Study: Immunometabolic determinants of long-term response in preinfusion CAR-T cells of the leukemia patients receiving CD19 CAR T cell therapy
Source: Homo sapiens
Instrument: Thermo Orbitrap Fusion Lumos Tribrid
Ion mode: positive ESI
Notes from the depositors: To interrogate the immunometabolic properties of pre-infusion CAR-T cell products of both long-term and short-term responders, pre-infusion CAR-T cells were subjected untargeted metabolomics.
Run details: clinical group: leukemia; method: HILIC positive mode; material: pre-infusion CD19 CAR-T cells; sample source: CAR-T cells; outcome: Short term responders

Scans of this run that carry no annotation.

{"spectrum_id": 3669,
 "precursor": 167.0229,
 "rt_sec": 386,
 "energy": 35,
 "productMz": [79.054, 94.073, 104.058, 108.053, 121.084, 126.022],
 "int": [2.3, 3.4, 21.3, 2.0, 100.0, 2.6]}

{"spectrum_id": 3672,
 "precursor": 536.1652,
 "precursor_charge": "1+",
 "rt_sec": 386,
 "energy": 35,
 "productMz": [73.047, 91.057, 149.045, 167.055, 221.085, 223.064, 225.043, 239.095, 265.021, 281.052, 283.031, 299.062, 344.977, 359.029, 415.038, 503.109, 519.140, 536.166],
 "int": [10.0, 8.4, 25.4, 17.4, 4.5, 4.4, 5.5, 6.0, 2.6, 30.4, 6.4, 100.0, 18.5, 8.5, 21.3, 30.8, 9.5, 5.3]}

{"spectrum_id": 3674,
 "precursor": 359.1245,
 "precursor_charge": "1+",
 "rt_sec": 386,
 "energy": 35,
 "productMz": [65.978, 72.967, 152.827, 189.005, 219.031, 221.090, 222.074, 239.101, 253.881, 276.990, 331.024, 341.114, 352.655, 359.125],
 "int": [0.5, 0.5, 0.6, 0.8, 8.4, 1.2, 3.2, 2.2, 0.5, 0.8, 0.6, 4.1, 0.5, 100.0]}

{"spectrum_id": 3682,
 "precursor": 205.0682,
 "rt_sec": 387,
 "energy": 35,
 "productMz": [119.978, 122.942, 122.965, 140.953, 153.935, 163.969, 181.979, 186.241, 205.069],
 "int": [14.3, 11.2, 15.2, 16.6, 13.7, 60.8, 12.2, 10.6, 100.0]}

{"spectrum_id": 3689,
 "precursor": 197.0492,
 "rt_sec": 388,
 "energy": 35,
 "productMz": [80.948, 89.045, 95.060, 113.120, 132.958, 137.107, 140.046, 140.146, 150.969, 155.975, 161.968, 173.985, 179.119, 189.970, 197.050],
 "int": [20.9, 15.7, 26.3, 13.9, 35.1, 39.0, 14.6, 13.8, 21.9, 18.0, 14.2, 16.9, 39.6, 13.5, 100.0]}

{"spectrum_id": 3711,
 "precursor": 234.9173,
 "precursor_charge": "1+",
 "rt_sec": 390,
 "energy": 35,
 "productMz": [136.940],
 "int": [100.0]}

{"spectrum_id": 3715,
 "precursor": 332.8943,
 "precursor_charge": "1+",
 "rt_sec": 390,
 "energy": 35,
 "productMz": [136.940, 234.918],
 "int": [100.0, 5.7]}

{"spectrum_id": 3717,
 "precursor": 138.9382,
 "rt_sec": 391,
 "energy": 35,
 "productMz": [54.077, 77.039, 83.061, 85.988, 97.065, 106.946, 111.055, 111.092, 121.040, 124.100, 138.938],
 "int": [51.7, 58.7, 79.5, 49.2, 58.0, 52.5, 61.9, 60.4, 100.0, 60.4, 65.5]}

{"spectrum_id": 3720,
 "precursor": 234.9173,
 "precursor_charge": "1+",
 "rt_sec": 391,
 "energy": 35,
 "productMz": [136.940, 138.938],
 "int": [51.2, 100.0]}

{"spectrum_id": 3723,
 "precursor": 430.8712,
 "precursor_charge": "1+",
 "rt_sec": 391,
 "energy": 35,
 "productMz": [136.940, 234.918],
 "int": [100.0, 52.6]}

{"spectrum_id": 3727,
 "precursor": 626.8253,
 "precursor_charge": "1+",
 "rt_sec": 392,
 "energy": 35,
 "productMz": [136.940, 234.918, 332.895],
 "int": [100.0, 73.6, 52.5]}

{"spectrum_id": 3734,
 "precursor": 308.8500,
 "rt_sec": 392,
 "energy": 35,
 "productMz": [112.896, 136.940, 178.285],
 "int": [100.0, 9.5, 5.2]}
